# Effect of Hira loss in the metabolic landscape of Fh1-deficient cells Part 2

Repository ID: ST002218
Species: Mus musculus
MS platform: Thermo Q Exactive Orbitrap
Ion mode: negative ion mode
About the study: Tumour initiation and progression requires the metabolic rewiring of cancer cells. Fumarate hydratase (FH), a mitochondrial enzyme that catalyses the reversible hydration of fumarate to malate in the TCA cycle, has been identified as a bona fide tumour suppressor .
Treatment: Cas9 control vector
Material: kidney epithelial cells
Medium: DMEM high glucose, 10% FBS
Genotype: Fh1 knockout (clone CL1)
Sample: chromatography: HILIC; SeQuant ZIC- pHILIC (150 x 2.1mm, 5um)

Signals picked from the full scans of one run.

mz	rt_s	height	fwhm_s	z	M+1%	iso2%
194.908	1092	2.0e6	10	-	-	-
282.888	1092	1.8e6	13	-	-	-
480.738	1092	1.6e6	9	1	6	34
298.862	1092	1.5e6	10	-	-	-
216.916	1092	1.2e6	10	-	-	-
236.861	1093	1.3e7	10	1	2	19
198.905	1093	9.6e6	10	1	2	15
154.915	1093	3.2e6	10	-	-	-
336.818	1093	2.7e6	8	1	3	26
420.801	1093	1.8e6	9	1	7	26
292.828	1093	1.7e6	8	-	-	-
72.970	1094	4.3e6	16	-	-	-
101.061	1098	7.5e6	35	-	-	-
91.022	1101	3.2e6	21	-	-	-
101.061	1105	7.4e6	6	-	-	-
91.022	1105	3.1e6	9	-	-	-
162.960	1106	7.8e6	5	-	-	-
228.932	1106	6.0e6	5	-	-	-
188.939	1106	2.9e6	5	-	-	-
310.878	1106	2.5e6	5	-	-	-
294.904	1106	2.4e6	5	-	-	-
334.897	1106	1.9e6	5	-	-	-
350.871	1106	1.8e6	5	-	-	-
416.842	1106	1.8e6	5	-	-	-
129.092	1106	1.3e6	9	-	-	-
100.986	1110	4.8e6	17	-	-	-
101.061	1117	7.5e6	5	-	-	-
101.061	1137	7.7e6	17	-	-	-
129.092	1138	1.3e6	44	-	-	-
91.022	1143	3.0e6	5	-	-	-
171.139	1146	1.8e6	209	-	-	-
100.986	1146	1.7e6	10	-	-	-
101.061	1166	7.3e6	20	-	-	-
96.970	1193	1.2e6	118	-	-	-
100.986	1222	2.5e6	5	-	-	-
96.970	1229	1.2e6	43	-	-	-
101.061	1233	7.2e6	13	-	-	-
91.022	1238	3.0e6	9	-	-	-
169.098	1243	1.7e6	53	-	-	-
101.061	1270	7.5e6	14	-	-	-
91.022	1270	2.9e6	10	-	-	-
101.061	1277	7.5e6	10	-	-	-
101.061	1294	7.9e6	14	-	-	-
171.139	1294	1.8e6	51	-	-	-
101.061	1313	8.1e6	19	-	-	-
171.139	1318	1.8e6	37	-	-	-
101.061	1319	8.3e6	27	-	-	-
91.022	1324	3.2e6	85	-	-	-
101.061	1351	8.1e6	19	-	-	-
101.061	1380	8.3e6	6	-	-	-
129.092	1403	1.4e6	162	-	-	-
101.061	1405	8.3e6	34	-	-	-
91.022	1417	3.3e6	48	-	-	-
101.061	1430	8.6e6	32	-	-	-
166.054	1439	3.3e6	283	-	-	-
171.139	1439	2.0e6	97	-	-	-
101.061	1453	8.5e6	20	1	6	-
101.061	1459	8.6e6	19	-	-	-
166.054	1461	3.5e6	20	-	-	-
166.054	1472	3.5e6	9	-	-	-
166.054	1486	3.6e6	11	-	-	-
